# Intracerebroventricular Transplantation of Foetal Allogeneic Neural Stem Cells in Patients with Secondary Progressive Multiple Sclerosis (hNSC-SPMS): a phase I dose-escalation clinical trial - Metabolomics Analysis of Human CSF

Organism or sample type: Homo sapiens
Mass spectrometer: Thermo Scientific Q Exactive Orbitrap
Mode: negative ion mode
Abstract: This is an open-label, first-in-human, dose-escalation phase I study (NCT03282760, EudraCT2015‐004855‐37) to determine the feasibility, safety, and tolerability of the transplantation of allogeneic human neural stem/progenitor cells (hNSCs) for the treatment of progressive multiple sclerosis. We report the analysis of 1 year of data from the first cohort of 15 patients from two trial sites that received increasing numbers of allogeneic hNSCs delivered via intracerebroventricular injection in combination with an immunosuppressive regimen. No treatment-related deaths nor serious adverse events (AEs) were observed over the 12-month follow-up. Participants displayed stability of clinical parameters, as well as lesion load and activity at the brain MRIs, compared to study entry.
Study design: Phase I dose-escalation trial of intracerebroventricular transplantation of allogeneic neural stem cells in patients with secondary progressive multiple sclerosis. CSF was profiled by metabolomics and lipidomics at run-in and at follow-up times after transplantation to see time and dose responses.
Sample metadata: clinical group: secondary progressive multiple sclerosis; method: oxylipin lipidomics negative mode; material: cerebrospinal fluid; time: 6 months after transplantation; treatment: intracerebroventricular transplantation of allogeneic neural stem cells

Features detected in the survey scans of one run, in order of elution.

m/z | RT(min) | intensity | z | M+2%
151.0600 | 0.73 | 1.7e5 | - | -
238.9313 | 0.73 | 1.5e5 | - | -
598.7093 | 0.73 | 1.4e5 | - | -
586.6834 | 0.73 | 1.4e5 | - | -
340.9162 | 0.73 | 1.4e5 | - | -
131.0335 | 0.73 | 1.4e5 | - | -
352.7735 | 0.73 | 1.2e5 | - | -
268.3403 | 0.73 | 1.2e5 | - | -
482.7924 | 0.73 | 1.2e5 | - | -
176.8998 | 0.73 | 1.1e5 | - | -
416.8018 | 0.73 | 1.1e5 | - | -
134.0347 | 0.73 | 9.8e4 | - | -
130.9429 | 0.74 | 1.2e5 | - | -
121.0395 | 0.74 | 7.2e4 | - | -
115.9194 | 0.74 | 1.2e5 | - | -
100.9322 | 0.74 | 1.1e5 | - | -
703.5746 | 0.74 | 9.4e4 | - | -
197.0216 | 0.75 | 2.9e5 | - | -
154.0611 | 0.75 | 2.0e5 | - | -
166.8336 | 0.75 | 1.4e5 | - | -
599.5549 | 0.75 | 9.8e4 | 1 | -
244.8091 | 0.75 | 9.4e4 | - | -
654.5173 | 0.75 | 9.1e4 | - | -
559.5935 | 0.75 | 9.0e4 | - | -
122.0347 | 0.75 | 8.5e4 | - | -
625.5390 | 0.75 | 8.5e4 | - | -
199.0187 | 0.75 | 8.3e4 | - | -
125.0344 | 0.75 | 8.1e4 | - | -
133.8858 | 0.75 | 7.1e4 | - | -
132.9222 | 0.75 | 6.7e4 | - | -
238.8915 | 0.75 | 6.1e4 | - | -
791.4654 | 0.76 | 1.1e5 | - | -
241.0117 | 0.76 | 9.9e4 | - | -
630.5309 | 0.76 | 8.4e4 | - | -
281.0360 | 0.76 | 7.1e4 | - | -
168.0235 | 0.76 | 6.4e4 | - | -
201.0340 | 0.76 | 1.6e5 | - | -
789.4677 | 0.76 | 1.4e5 | - | -
172.8291 | 0.76 | 1.1e5 | - | -
752.4380 | 0.76 | 8.7e4 | - | -
